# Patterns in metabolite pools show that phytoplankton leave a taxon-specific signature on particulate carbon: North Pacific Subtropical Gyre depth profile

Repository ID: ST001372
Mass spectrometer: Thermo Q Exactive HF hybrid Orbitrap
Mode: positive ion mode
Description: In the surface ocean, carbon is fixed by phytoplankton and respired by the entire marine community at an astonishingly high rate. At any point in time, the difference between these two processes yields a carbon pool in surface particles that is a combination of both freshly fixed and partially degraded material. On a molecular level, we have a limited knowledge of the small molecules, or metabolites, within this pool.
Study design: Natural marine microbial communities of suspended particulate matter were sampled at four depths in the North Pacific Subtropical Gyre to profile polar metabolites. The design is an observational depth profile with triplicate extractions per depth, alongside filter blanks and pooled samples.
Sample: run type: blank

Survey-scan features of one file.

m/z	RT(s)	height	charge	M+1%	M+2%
308.171	94	5.4e4	-	-	-
305.121	94	5.2e4	-	-	-
338.198	94	5.1e4	-	-	-
342.176	95	2.0e5	-	-	-
161.081	95	1.9e5	-	-	-
307.139	95	1.6e5	-	-	-
115.123	95	7.2e4	-	-	-
316.160	95	6.2e4	-	-	-
247.118	95	5.6e4	-	-	-
187.119	95	5.1e4	-	-	-
97.515	95	5.0e4	-	-	-
383.203	95	4.8e4	-	-	-
299.258	95	4.8e4	-	-	-
283.263	95	6.7e4	-	-	-
347.132	95	2.9e5	1	15	-
370.208	95	1.4e5	-	-	-
205.107	95	6.4e4	-	-	-
239.149	96	4.8e4	-	-	-
305.157	97	1.4e5	-	-	-
175.097	97	4.6e5	-	-	-
328.233	97	4.3e5	1	16	-
157.086	97	3.5e5	-	-	-
131.071	97	2.7e5	-	-	-
131.107	97	1.8e5	-	-	-
117.091	97	1.5e5	-	-	-
96.081	97	1.4e5	-	-	-
169.086	97	1.3e5	-	-	-
166.144	97	1.1e5	-	-	-
189.112	97	1.0e5	-	-	-
223.118	97	9.3e4	-	-	-
136.074	97	6.4e4	-	-	-
146.081	97	5.6e4	-	-	-
129.055	97	5.4e4	-	-	-
314.181	97	5.4e4	-	-	-
229.105	97	5.0e4	-	-	-
223.097	97	4.7e4	-	-	-
237.134	98	1.1e5	-	-	-
254.160	98	6.5e4	-	-	-
219.123	99	2.6e5	-	-	-
259.115	99	2.5e5	-	-	-
